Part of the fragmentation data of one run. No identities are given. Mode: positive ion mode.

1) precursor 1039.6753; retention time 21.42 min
No.,Ion m/z,abundance
1,95.0998,51
2,149.1105,21
3,175.1297,27
4,331.2124,54
5,368.3572,22
6,415.2707,29
7,431.2637,68
8,441.2861,48
9,483.2940,100
10,487.2931,47
11,488.2917,25
12,516.3412,22
13,522.3869,32
14,583.3840,21
15,589.3701,39
16,601.4030,23
17,607.3941,26
18,627.4229,20
19,631.3644,63
20,633.3893,56
21,638.4222,51
22,639.4258,69
23,645.3467,31
24,657.3966,35
25,657.4741,32
26,663.4479,21
27,690.4747,21
28,694.0071,22

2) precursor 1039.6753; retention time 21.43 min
No.,Ion m/z,abundance
1,263.1462,39
2,276.7724,21
3,305.1601,38
4,315.2140,27
5,366.1883,100
6,403.2754,22
7,446.4957,29
8,446.5074,21
9,451.2960,45
10,483.3023,27
11,497.3508,20
12,499.3321,32
13,499.3446,32
14,515.3580,23
15,517.3441,27
16,520.3747,25
17,529.3723,44
18,555.4386,42
19,594.4113,25
20,601.3628,31
21,633.4016,45
22,635.3928,31
23,655.4221,21
24,667.4539,34
25,669.4316,45
26,681.4406,38
27,683.4853,22
28,697.4644,25

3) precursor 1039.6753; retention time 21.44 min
No.,Ion m/z,abundance
1,97.1133,96
2,245.2089,66
3,279.1785,69
4,293.1961,46
5,295.1784,41
6,315.2144,84
7,443.2654,31
8,443.3041,31
9,445.2892,34
10,501.3040,55
11,527.3623,51
12,529.3354,70
13,531.3262,29
14,551.3660,34
15,569.3466,58
16,587.3539,28
17,601.3726,52
18,601.3895,29
19,609.3962,36
20,611.3765,82
21,629.4249,100
22,640.4325,50
23,681.4399,45
24,681.4610,50
25,687.4056,55
26,687.4366,45
27,693.4293,35
28,699.4747,32

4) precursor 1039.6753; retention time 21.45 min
No.,Ion m/z,abundance
1,95.0988,33
2,130.0942,32
3,219.1549,45
4,279.2195,53
5,279.2370,26
6,331.2061,28
7,335.1630,30
8,385.2231,27
9,419.9225,93
10,419.9399,47
11,505.3481,23
12,513.3469,44
13,515.3326,27
14,546.3857,23
15,547.3516,28
16,571.3546,100
17,571.3743,34
18,577.1407,26
19,581.3703,79
20,589.4069,31
21,611.3941,45
22,627.4489,35
23,656.0135,30
24,659.4451,27
25,670.4059,24
26,673.4247,27
27,679.4538,54
28,698.4633,24

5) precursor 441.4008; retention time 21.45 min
No.,Ion m/z,abundance
1,55.0647,57
2,55.0786,9
3,57.0807,47
4,69.0812,63
5,69.0875,23
6,77.0503,55
7,77.0673,10
8,81.0834,100
9,81.1011,14
10,83.0982,8
11,93.0825,21
12,105.0851,25
13,105.0927,11
14,109.1157,54
15,121.1150,71
16,121.1269,15
17,133.1173,93
18,133.1380,14
19,133.1480,8
20,135.1304,19
21,149.1519,62
22,157.1218,33
23,157.1321,18
24,161.1515,35
25,172.1429,17
26,187.1675,27
27,243.2282,29
28,257.2491,33

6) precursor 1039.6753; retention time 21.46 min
No.,Ion m/z,abundance
1,105.9201,38
2,209.1372,32
3,411.2578,55
4,419.2643,44
5,445.2931,40
6,497.3874,100
7,497.4037,94
8,517.3420,57
9,517.3679,63
10,521.3832,87
11,521.4096,44
12,526.3543,41
13,547.3655,68
14,554.3572,41
15,588.3932,49
16,603.4202,37
17,605.3982,51
18,605.4185,29
19,630.3593,36
20,649.4407,100
21,649.4609,58
22,651.4460,56
23,661.4311,44
24,667.4252,36
25,683.4539,41
26,692.5616,29
27,697.5051,61
28,697.5292,30

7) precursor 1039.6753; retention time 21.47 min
No.,Ion m/z,abundance
1,145.1192,45
2,271.1963,48
3,301.2033,66
4,301.2138,39
5,314.1703,33
6,316.2230,38
7,333.1547,56
8,341.2350,50
9,363.2048,49
10,390.2593,66
11,393.2907,68
12,407.2568,34
13,419.2551,79
14,441.2897,44
15,471.2536,34
16,484.3315,100
17,487.7247,39
18,499.3379,37
19,540.3345,35
20,560.4243,45
21,562.6038,35
22,578.3915,91
23,578.4074,48
24,583.3948,66
25,593.3553,93
26,609.3798,36
27,623.4301,38
28,639.4278,34

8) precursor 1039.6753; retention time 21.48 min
No.,Ion m/z,abundance
1,173.0636,93
2,221.1230,28
3,277.1451,34
4,279.1665,46
5,315.2064,50
6,319.1621,37
7,353.2556,31
8,407.1923,32
9,445.2627,53
10,474.2635,48
11,517.2852,31
12,537.3260,100
13,555.3341,27
14,565.4017,42
15,574.3077,49
16,587.3253,40
17,589.3417,36
18,599.3624,50
19,625.4041,40
20,637.3703,47
21,637.3927,28
22,651.3557,64
23,656.4279,39
24,669.3575,29
25,670.3975,44
26,695.4136,40
27,695.4387,34
28,699.4493,29

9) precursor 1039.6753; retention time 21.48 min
No.,Ion m/z,abundance
1,129.0860,44
2,129.8878,42
3,241.1620,100
4,305.1346,38
5,305.1622,100
6,315.2135,43
7,349.1864,64
8,375.2427,44
9,377.2180,64
10,377.2321,34
11,455.3198,43
12,457.1925,54
13,486.1876,37
14,497.3718,35
15,499.2946,39
16,501.3633,80
17,517.1963,43
18,517.3061,58
19,587.3444,43
20,587.4244,71
21,597.3344,34
22,615.3946,40
23,627.4192,42
24,629.3970,44
25,653.4030,42
26,694.4829,35
27,697.4576,73
28,697.4787,36

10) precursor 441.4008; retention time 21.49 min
No.,Ion m/z,abundance
1,55.0647,65
2,55.0800,10
3,67.0655,39
4,81.0830,93
5,81.1018,19
6,83.0987,51
7,95.0984,100
8,95.1064,30
9,110.1065,12
10,119.0997,81
11,119.1089,47
12,119.1206,20
13,133.1155,73
14,133.1253,17
15,133.1387,17
16,144.1104,30
17,144.1211,12
18,147.0969,29
19,147.1089,12
20,149.1469,34
21,157.1222,27
22,173.1519,64
23,201.1833,27
24,201.1992,11
25,205.2181,66
26,227.1994,14
27,283.2673,38
28,283.2846,15

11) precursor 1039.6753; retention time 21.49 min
No.,Ion m/z,abundance
1,219.1574,89
2,219.1697,55
3,279.1785,33
4,331.2112,45
5,349.2275,38
6,429.2886,71
7,429.3092,33
8,445.2834,33
9,467.3048,63
10,471.2939,57
11,487.7914,33
12,503.2933,33
13,511.3286,53
14,513.3494,61
15,513.3679,32
16,533.3695,75
17,549.3467,37
18,551.3334,30
19,551.3622,43
20,559.3945,44
21,569.3451,88
22,643.4443,35
23,651.4211,100
24,651.4470,39
25,656.4655,51
26,657.3875,52
27,679.4479,36
28,699.4924,43

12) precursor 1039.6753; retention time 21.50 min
No.,Ion m/z,abundance
1,371.2501,47
2,373.2592,94
3,377.2179,51
4,379.2358,54
5,403.2040,42
6,429.2563,45
7,429.2911,61
8,459.3355,62
9,471.3069,64
10,475.3336,42
11,495.2877,41
12,519.2857,57
13,527.3167,45
14,529.3743,100
15,531.4429,49
16,539.3743,43
17,541.3087,42
18,545.3721,53
19,549.3130,41
20,559.3529,64
21,569.3748,76
22,573.4016,92
23,602.4015,93
24,604.4012,72
25,644.4139,41
26,663.4649,51
27,681.4602,44
28,697.4563,59

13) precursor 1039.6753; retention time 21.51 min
No.,Ion m/z,abundance
1,161.1500,88
2,294.7225,30
3,305.2346,98
4,333.2257,32
5,345.1974,62
6,345.2161,32
7,349.2242,70
8,415.2715,38
9,421.2433,40
10,473.2815,40
11,484.3080,49
12,529.3466,51
13,533.3015,49
14,553.3868,36
15,572.3954,35
16,601.3640,39
17,619.4010,100
18,629.3987,32
19,643.4158,49
20,652.4144,90
21,657.3970,34
22,667.4098,60
23,669.3943,66
24,671.4454,66
25,685.4617,52
26,685.4800,31
27,693.4724,77
28,695.4431,49

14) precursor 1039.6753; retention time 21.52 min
No.,Ion m/z,abundance
1,91.0685,29
2,183.0849,51
3,227.1982,26
4,279.1421,32
5,279.1731,45
6,287.1810,37
7,363.2416,37
8,377.2566,26
9,389.2515,78
10,443.2307,26
11,447.2643,40
12,486.3528,33
13,511.3707,34
14,532.3615,100
15,557.3732,42
16,565.3903,25
17,601.3243,35
18,607.3876,34
19,613.3655,38
20,613.4138,35
21,626.4500,49
22,647.4107,35
23,647.4706,33
24,651.4138,31
25,659.4054,63
26,667.4117,30
27,669.4315,32
28,693.4271,26

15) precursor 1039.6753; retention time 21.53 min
No.,Ion m/z,abundance
1,109.1161,31
2,253.0882,78
3,253.1043,36
4,296.1496,46
5,314.2487,61
6,445.2859,39
7,515.2935,47
8,539.2818,50
9,539.3314,45
10,543.3201,100
11,543.3401,56
12,551.4033,62
13,565.3713,57
14,565.4083,69
15,565.4313,31
16,575.3735,49
17,584.4014,31
18,593.4111,42
19,599.3919,38
20,627.3917,34
21,639.4113,81
22,645.3835,57
23,665.4354,36
24,673.4150,35
25,677.4335,40
26,681.4332,34
27,683.4830,51
28,697.4518,53

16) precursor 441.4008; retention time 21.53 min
No.,Ion m/z,abundance
1,55.0648,43
2,59.0596,100
3,67.0665,63
4,67.0736,27
5,69.0797,60
6,81.0805,39
7,83.0997,64
8,83.1078,32
9,85.0778,100
10,85.0963,25
11,91.0675,98
12,91.0766,38
13,107.0990,69
14,107.1094,28
15,119.1023,59
16,133.1175,37
17,135.1324,70
18,135.1425,38
19,145.1146,67
20,146.1256,30
21,147.1357,34
22,148.1430,23
23,163.1659,35
24,203.1942,23
25,215.1956,65
26,215.2109,30
27,228.2055,46
28,257.2472,39

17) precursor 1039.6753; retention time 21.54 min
No.,Ion m/z,abundance
1,83.0984,76
2,83.1084,32
3,93.0846,52
4,303.1772,59
5,347.2054,52
6,347.2207,30
7,375.2019,27
8,387.3647,100
9,417.2491,44
10,417.2611,29
11,423.3551,50
12,445.2811,78
13,445.3050,31
14,513.3126,24
15,539.3585,29
16,539.3751,30
17,550.1299,31
18,565.3881,25
19,569.3412,28
20,583.3596,25
21,585.4053,40
22,627.3837,42
23,627.4205,27
24,627.4394,23
25,640.4770,27
26,667.4485,45
27,691.4886,32
28,693.5035,49

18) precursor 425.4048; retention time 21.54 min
No.,Ion m/z,abundance
1,55.0638,63
2,67.0657,21
3,69.0817,100
4,71.0969,53
5,77.0513,16
6,81.0826,51
7,81.0897,11
8,83.0968,24
9,83.1061,11
10,93.0844,55
11,95.0982,48
12,95.1156,7
13,109.1150,65
14,119.1012,68
15,121.1159,52
16,133.1186,15
17,135.1301,69
18,135.1536,9
19,147.1332,76
20,149.1495,30
21,149.1576,8
22,173.1172,11
23,173.1495,35
24,177.1818,24
25,191.2001,16
26,203.2002,25
27,300.3543,8
28,303.2661,8

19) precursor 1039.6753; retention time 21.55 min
No.,Ion m/z,abundance
1,68.0696,35
2,125.1092,100
3,125.1223,45
4,195.0792,41
5,195.0889,26
6,221.1721,35
7,221.1835,21
8,243.1448,20
9,250.1384,33
10,251.1459,37
11,313.2028,41
12,333.2207,41
13,351.2384,53
14,363.2416,74
15,401.2847,41
16,419.2870,25
17,527.3394,38
18,551.3608,26
19,599.3846,38
20,609.3983,33
21,629.4089,21
22,655.4575,43
23,655.4921,26
24,663.4262,21
25,667.4498,50
26,678.4387,23
27,685.4303,22
28,699.4792,50

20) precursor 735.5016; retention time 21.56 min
No.,Ion m/z,abundance
1,91.0670,29
2,129.0716,26
3,151.1316,33
4,151.1396,27
5,155.0464,40
6,207.1156,38
7,223.1507,46
8,235.1525,50
9,273.2111,44
10,281.1551,34
11,285.1684,32
12,291.1773,59
13,295.1737,28
14,303.1753,45
15,319.1735,28
16,348.1790,25
17,351.2039,38
18,367.1979,41
19,396.2890,32
20,407.2648,24
21,435.2586,42
22,445.0076,24
23,446.2907,39
24,475.2959,100
25,489.3103,60
26,502.4034,32
27,515.3641,50
28,584.8526,27

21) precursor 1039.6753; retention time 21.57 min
No.,Ion m/z,abundance
1,55.0628,78
2,243.2228,62
3,281.1218,94
4,331.1955,100
5,429.2755,52
6,443.2437,45
7,470.2336,50
8,509.2491,51
9,529.3193,60
10,557.3142,46
11,571.3305,46
12,582.3206,55
13,601.3447,68
14,611.3510,85
15,625.3801,50
16,630.3307,51
17,653.4349,58
18,661.3928,60
19,666.4109,53
20,667.3842,57
21,667.4180,52
22,669.3988,53
23,669.4163,61
24,670.3612,47
25,679.3878,71
26,681.3938,54
27,683.3791,71
28,697.4603,91

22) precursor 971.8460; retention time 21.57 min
No.,Ion m/z,abundance
1,497.4035,100
2,497.4219,27
3,497.4686,4
4,498.4069,15

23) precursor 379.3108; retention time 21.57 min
No.,Ion m/z,abundance
1,57.0403,58
2,91.0631,71
3,91.0804,13
4,93.0551,37
5,93.0732,6
6,95.0580,33
7,95.0695,15
8,103.0648,58
9,103.0872,8
10,105.0797,18
11,107.0567,16
12,107.0679,8
13,107.0943,32
14,107.1014,22
15,121.0768,31
16,121.0856,18
17,131.0940,33
18,133.1111,95
19,133.1252,24
20,133.1322,13
21,135.1272,11
22,136.1765,23
23,137.1051,100
24,137.1269,10
25,161.1057,33
26,161.1297,8
27,179.1163,13
28,179.1294,6

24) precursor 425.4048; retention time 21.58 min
No.,Ion m/z,abundance
1,55.0616,97
2,79.0605,66
3,79.0668,34
4,79.0795,9
5,81.0797,26
6,95.0951,54
7,97.0758,40
8,119.0935,35
9,119.1009,20
10,121.1105,100
11,121.1339,18
12,133.1095,67
13,135.1305,34
14,135.1404,15
15,145.1103,98
16,145.1416,10
17,149.1402,67
18,149.1653,13
19,173.1401,75
20,173.1652,12
21,173.1763,8
22,199.1615,77
23,199.1873,15
24,210.1328,18
25,213.1726,34
26,301.3679,11
27,330.0358,23
28,425.4009,13

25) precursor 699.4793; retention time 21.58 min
No.,Ion m/z,abundance
1,79.0222,19
2,79.0278,8
3,121.1078,8
4,139.0463,24
5,207.1098,47
6,263.1358,23
7,263.1527,10
8,275.1487,11
9,305.1814,11
10,335.1542,32
11,403.1836,20
12,445.2565,9
13,463.2706,17
14,463.2934,9
15,525.3333,9
16,540.3404,21
17,541.3542,100
18,541.3763,11
19,541.4016,12
20,596.0453,10
21,623.4018,13
22,623.4187,10
23,629.9756,8
24,653.3809,14
25,653.4083,14
26,663.4161,26
27,663.4483,10
28,681.4517,17

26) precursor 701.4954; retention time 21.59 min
No.,Ion m/z,abundance
1,57.0435,35
2,69.0825,59
3,69.0877,36
4,209.1358,31
5,223.1523,100
6,229.1658,67
7,247.1484,25
8,247.1886,31
9,251.1046,25
10,267.1482,32
11,303.2121,45
12,335.2419,58
13,335.2604,29
14,349.1888,35
15,377.2222,37
16,394.2553,27
17,395.2408,43
18,443.3069,37
19,445.2773,29
20,461.2792,30
21,471.3008,40
22,487.2955,45
23,555.3951,29
24,557.3757,34
25,567.3649,36
26,596.4224,29
27,625.3824,35
28,669.4405,28

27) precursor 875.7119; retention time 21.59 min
No.,Ion m/z,abundance
1,201.1115,12
2,401.2931,84
3,401.3290,8
4,402.2920,12
5,496.4108,4
6,497.3468,4
7,497.4268,100
8,497.4706,13
9,497.5002,3
10,498.4315,13

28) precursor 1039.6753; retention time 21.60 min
No.,Ion m/z,abundance
1,131.0999,76
2,131.1096,38
3,415.3101,54
4,415.3276,33
5,461.3210,55
6,463.2590,83
7,463.2782,41
8,485.3203,39
9,509.3157,55
10,511.3311,100
11,511.3548,39
12,554.3827,95
13,554.3977,48
14,567.4373,38
15,569.3458,50
16,573.3738,43
17,587.3909,31
18,599.3254,75
19,603.3796,33
20,615.3984,42
21,631.4203,33
22,648.0463,48
23,663.4530,37
24,678.4387,85
25,683.4824,42
26,692.4523,66
27,693.4378,38
28,697.4283,31

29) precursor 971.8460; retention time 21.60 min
No.,Ion m/z,abundance
1,497.4258,100
2,497.4681,11
3,497.4894,4
4,498.4248,13

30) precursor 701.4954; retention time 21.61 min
No.,Ion m/z,abundance
1,79.0268,100
2,107.0259,34
3,123.1311,35
4,133.0783,40
5,138.0411,34
6,195.0812,55
7,207.1169,38
8,207.1539,59
9,209.1325,85
10,267.1384,53
11,268.1062,47
12,279.1794,47
13,303.1758,39
14,312.1748,71
15,315.2169,54
16,317.2290,82
17,333.2271,52
18,364.2465,40
19,379.1965,68
20,391.2683,43
21,421.2817,47
22,429.2851,46
23,443.2992,48
24,463.2876,65
25,483.3378,50
26,487.3724,65
27,511.3659,39
28,534.3826,35

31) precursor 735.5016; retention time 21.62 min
No.,Ion m/z,abundance
1,79.0285,57
2,79.0344,30
3,138.0430,100
4,139.0514,46
5,153.0718,42
6,195.1195,50
7,252.1499,34
8,259.1530,52
9,259.1640,31
10,263.1808,54
11,295.1337,38
12,322.1940,48
13,333.1928,52
14,333.2059,30
15,335.2426,34
16,379.1417,28
17,389.2533,29
18,393.2558,53
19,407.1069,37
20,437.2629,68
21,437.2776,39
22,445.2878,53
23,473.3151,43
24,475.2935,89
25,543.3552,44
26,557.3738,38
27,563.3828,85
28,601.4132,41

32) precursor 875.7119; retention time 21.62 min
No.,Ion m/z,abundance
1,133.1153,16
2,202.1839,7
3,202.9965,5
4,233.1369,16
5,401.2912,100
6,401.3187,13
7,401.3475,4
8,402.2898,3
9,497.4270,45
10,497.4473,12

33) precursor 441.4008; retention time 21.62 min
No.,Ion m/z,abundance
1,57.0818,18
2,69.0804,100
3,69.0981,18
4,81.0835,49
5,81.0913,14
6,83.0973,21
7,93.0833,51
8,95.0988,49
9,95.1181,7
10,97.0771,53
11,105.0836,24
12,107.0995,68
13,107.1126,10
14,108.1081,19
15,109.0812,42
16,109.1142,56
17,119.0991,27
18,135.1345,18
19,147.1319,29
20,149.1466,45
21,149.1571,23
22,157.1198,22
23,159.1365,12
24,163.1656,31
25,163.1855,8
26,173.1474,18
27,340.2988,14
28,340.3099,9

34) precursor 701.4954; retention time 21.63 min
No.,Ion m/z,abundance
1,79.0251,41
2,97.0721,26
3,134.0775,36
4,209.1266,39
5,211.0683,67
6,223.1399,69
7,223.1523,22
8,245.1266,20
9,247.1377,30
10,257.1873,43
11,279.1312,23
12,288.1784,24
13,303.1661,63
14,331.1017,20
15,333.2150,100
16,333.2296,34
17,343.1964,31
18,362.1815,19
19,375.1876,31
20,445.3095,29
21,446.2718,28
22,461.2592,32
23,503.3069,25
24,527.3077,29
25,539.3432,37
26,561.3393,23
27,567.3377,21
28,613.3794,60

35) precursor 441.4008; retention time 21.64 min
No.,Ion m/z,abundance
1,55.0632,25
2,67.0635,47
3,67.0691,26
4,79.0624,54
5,79.0711,23
6,81.0794,97
7,81.0877,14
8,91.0632,38
9,95.0947,80
10,105.0780,34
11,107.0941,45
12,107.1064,18
13,119.0939,100
14,121.1105,75
15,121.1201,17
16,123.1224,28
17,125.1022,51
18,133.1114,52
19,134.1197,38
20,135.1261,14
21,137.1059,22
22,137.1431,40
23,147.1277,43
24,159.1261,54
25,161.1434,22
26,171.1260,30
27,175.1590,28
28,203.1873,13

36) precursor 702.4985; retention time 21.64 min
No.,Ion m/z,abundance
1,93.0792,36
2,132.0983,100
3,132.1059,60
4,159.0912,26
5,177.0998,36
6,183.1045,32
7,200.0747,30
8,241.0791,75
9,241.0920,32
10,247.1369,27
11,295.1562,43
12,304.1740,52
13,315.2006,52
14,315.2184,28
15,317.2214,26
16,318.2199,34
17,334.2161,40
18,344.2032,32
19,351.1888,29
20,376.2640,42
21,377.2383,45
22,379.1856,26
23,391.2595,52
24,417.2708,29
25,446.3043,30
26,458.2744,37
27,486.2948,29
28,555.3439,33

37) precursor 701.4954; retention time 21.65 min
No.,Ion m/z,abundance
1,57.0805,25
2,79.0285,100
3,107.0989,22
4,139.0518,82
5,167.0865,35
6,207.1176,24
7,209.1315,31
8,211.0787,39
9,247.1486,66
10,247.1604,23
11,249.1653,21
12,289.2001,21
13,293.1582,62
14,295.1708,56
15,335.2432,29
16,347.2011,32
17,375.2011,24
18,389.2191,26
19,391.2715,44
20,402.2295,27
21,445.2827,30
22,461.2840,61
23,461.3092,24
24,499.3332,26
25,503.3269,22
26,527.3268,32
27,567.3600,45
28,613.3983,43

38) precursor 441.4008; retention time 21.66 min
No.,Ion m/z,abundance
1,59.0608,56
2,67.0653,20
3,69.0445,11
4,69.0805,52
5,69.0877,9
6,77.0505,29
7,79.0665,22
8,81.0823,69
9,95.0976,38
10,95.1050,13
11,105.0841,20
12,107.0993,40
13,107.1063,10
14,109.1152,100
15,119.0991,17
16,121.1155,30
17,121.1219,18
18,123.0955,12
19,131.1008,22
20,135.1344,25
21,145.1174,10
22,147.1318,27
23,149.1498,29
24,175.1663,42
25,177.1858,12
26,189.1804,14
27,191.1978,8
28,199.1646,13

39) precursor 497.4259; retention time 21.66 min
No.,Ion m/z,abundance
1,183.1334,100
2,183.1591,15
3,183.1684,9
4,183.1818,6
5,201.1813,30
6,201.1926,11
7,231.0765,36
8,231.1029,8
9,445.2824,7

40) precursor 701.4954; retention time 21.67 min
No.,Ion m/z,abundance
1,79.0229,66
2,82.0100,37
3,119.0955,34
4,138.0388,38
5,139.0468,50
6,151.0476,39
7,153.0605,45
8,159.1127,45
9,167.0784,49
10,201.1559,32
11,223.1411,100
12,273.1541,50
13,279.1683,34
14,281.1458,35
15,303.1669,50
16,311.1555,44
17,334.1869,31
18,339.3049,34
19,351.1852,97
20,403.2528,41
21,446.2762,47
22,485.2947,41
23,527.3062,32
24,543.3401,33
25,567.3461,48
26,613.3713,40
27,613.3895,40
28,655.4232,52

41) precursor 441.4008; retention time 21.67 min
No.,Ion m/z,abundance
1,55.0252,32
2,55.0627,14
3,69.0768,68
4,79.0623,36
5,81.0787,28
6,91.0637,14
7,93.0789,100
8,95.0952,51
9,95.1026,23
10,105.0787,89
11,105.0868,21
12,107.0954,68
13,111.1271,25
14,117.0798,25
15,119.0953,23
16,121.1110,35
17,123.1278,47
18,131.0941,18
19,134.1181,17
20,135.1252,33
21,135.1350,15
22,145.1109,27
23,161.1421,23
24,163.1567,22
25,175.1582,27
26,189.1743,36
27,191.1857,15
28,257.2374,21

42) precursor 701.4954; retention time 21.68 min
No.,Ion m/z,abundance
1,55.0647,30
2,79.0277,100
3,93.0849,35
4,139.0527,46
5,153.0694,49
6,165.1434,24
7,165.1660,30
8,209.1341,26
9,223.1525,32
10,247.1509,27
11,263.1820,29
12,281.1628,34
13,287.1830,31
14,303.1789,66
15,303.1931,24
16,335.2448,36
17,351.2048,38
18,365.2188,25
19,375.2039,34
20,389.2594,28
21,389.2681,25
22,405.2812,29
23,461.2799,34
24,525.3456,25
25,527.3299,26
26,567.3535,28
27,613.4062,35
28,655.4540,27

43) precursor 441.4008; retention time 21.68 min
No.,Ion m/z,abundance
1,55.0639,45
2,67.0653,37
3,69.0814,94
4,69.0980,15
5,81.0810,100
6,81.0880,13
7,83.0977,27
8,91.0676,21
9,95.0995,31
10,107.0989,26
11,109.1156,26
12,119.0998,51
13,121.1157,69
14,121.1295,13
15,123.1326,59
16,123.1448,13
17,133.1172,51
18,135.1332,25
19,143.1022,28
20,147.1329,62
21,158.1195,16
22,161.1494,70
23,173.1523,12
24,185.1539,12
25,189.1824,26
26,225.1848,22
27,225.1978,12
28,325.3163,12

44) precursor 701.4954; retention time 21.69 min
No.,Ion m/z,abundance
1,79.0267,100
2,139.0516,41
3,211.0771,94
4,223.1520,40
5,247.1498,97
6,251.1105,34
7,267.1418,35
8,275.1840,39
9,303.1832,37
10,333.2278,42
11,335.2425,50
12,343.2159,53
13,365.2193,38
14,389.2554,42
15,405.2513,44
16,433.2841,48
17,447.3035,40
18,459.3041,37
19,463.2939,69
20,487.2941,71
21,499.3235,39
22,500.3748,42
23,503.3265,84
24,527.3289,85
25,567.3596,96
26,595.3954,38
27,613.4004,56
28,655.4486,45

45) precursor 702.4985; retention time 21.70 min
No.,Ion m/z,abundance
1,79.0283,100
2,94.0848,41
3,95.1018,38
4,121.0801,46
5,139.0536,43
6,165.1443,33
7,167.1235,37
8,181.1016,24
9,183.1168,30
10,186.1401,44
11,207.1181,24
12,223.1490,50
13,239.1493,45
14,247.1533,24
15,248.1487,37
16,263.1518,25
17,287.1822,30
18,315.2193,28
19,318.2404,36
20,343.2120,25
21,374.2610,27
22,375.2048,26
23,389.2538,29
24,446.3221,24
25,503.3253,26
26,528.3309,33
27,544.3602,34
28,596.3928,45

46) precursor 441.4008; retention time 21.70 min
No.,Ion m/z,abundance
1,55.0645,54
2,57.0435,26
3,57.0806,51
4,81.0815,21
5,83.0994,62
6,91.0689,26
7,93.0839,23
8,95.0986,81
9,95.1091,21
10,105.0837,21
11,107.0981,88
12,107.1057,25
13,109.1157,44
14,119.0990,53
15,121.1158,100
16,121.1272,26
17,131.0999,39
18,133.1174,35
19,135.1317,56
20,145.1190,28
21,147.1328,21
22,158.1262,35
23,159.1330,31
24,161.1496,23
25,173.1509,43
26,175.1641,46
27,187.1672,32
28,189.1822,41

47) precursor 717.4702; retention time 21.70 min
No.,Ion m/z,abundance
1,161.1671,49
2,161.1762,29
3,161.1913,8
4,236.0093,8
5,320.0824,58
6,403.2435,66
7,403.2629,25
8,403.2816,7
9,445.2803,100
10,445.3197,14
11,447.1942,28
12,447.2077,15
13,515.3026,12
14,515.3169,8
15,575.4283,18
16,575.4471,17
17,650.1841,7

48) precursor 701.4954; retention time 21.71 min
No.,Ion m/z,abundance
1,69.0805,44
2,79.0264,41
3,79.0661,47
4,93.0824,39
5,107.0642,44
6,151.0523,96
7,209.1327,73
8,223.1497,74
9,235.1503,40
10,247.1512,85
11,287.1831,43
12,303.1800,100
13,315.2150,51
14,333.2249,62
15,335.2447,58
16,403.2331,42
17,417.2854,39
18,443.3036,52
19,457.3151,51
20,463.2937,57
21,483.3351,52
22,487.2964,75
23,503.3286,76
24,527.3288,64
25,543.3569,64
26,567.3627,52
27,613.4040,42
28,655.4535,54

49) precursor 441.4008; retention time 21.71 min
No.,Ion m/z,abundance
1,55.0285,34
2,55.0375,11
3,55.0638,35
4,57.0445,20
5,83.0952,17
6,91.0672,33
7,93.0832,52
8,95.0973,49
9,97.1177,32
10,107.0990,76
11,109.1158,39
12,109.1230,21
13,119.0978,11
14,121.1148,38
15,123.1309,28
16,131.1006,19
17,133.1144,30
18,135.1306,100
19,151.1653,14
20,159.1344,18
21,163.1642,37
22,163.1756,19
23,177.1477,28
24,177.1588,19
25,177.1683,10
26,191.1958,29
27,199.1671,23
28,225.1816,15

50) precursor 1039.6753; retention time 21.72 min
No.,Ion m/z,abundance
1,260.8054,45
2,279.1847,62
3,279.2020,25
4,288.2523,24
5,375.8275,23
6,407.2682,24
7,407.2816,18
8,438.2975,42
9,493.7632,21
10,502.3047,33
11,508.5836,29
12,531.3553,71
13,539.3612,21
14,547.3132,64
15,557.3390,42
16,557.3635,20
17,557.3863,16
18,579.3168,38
19,610.3748,41
20,612.8848,21
21,645.4415,74
22,651.4574,100
23,651.5051,24
24,672.4138,68
25,677.6754,16
26,693.4698,20
27,695.4838,26
28,697.4611,47

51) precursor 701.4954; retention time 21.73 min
No.,Ion m/z,abundance
1,79.0245,100
2,109.1097,30
3,138.0367,34
4,139.0461,30
5,153.0633,26
6,207.1095,35
7,209.1242,32
8,211.0672,62
9,221.1279,25
10,223.1394,30
11,247.1396,51
12,263.1355,36
13,267.1312,35
14,287.1740,80
15,303.1658,76
16,333.2132,40
17,335.2299,38
18,343.1945,26
19,371.2292,42
20,375.1875,31
21,391.2581,31
22,487.2745,49
23,489.2909,26
24,527.3044,67
25,567.3375,91
26,597.4111,28
27,613.3736,46
28,637.4136,45

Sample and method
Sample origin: Euphorbia pithyusa ssp. cupanii
MS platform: 6520 Quadrupole Time-of-Flight LC/MS
Study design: Aerial parts of Euphorbia pithyusa ssp. cupanii were extracted and the extract was separated into chromatographic fractions. Extract and fractions were analysed by untargeted LC-MS/MS to profile the plant's metabolites.
Preparation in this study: Extract of aerial parts and chromatographic fractions analysed by untargeted LC-MS/MS on an Agilent 6520 Q-TOF.
Sample: material: aerial parts
Data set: Euphorbia pithyusa ssp. cupanii (plant) extract and fractions
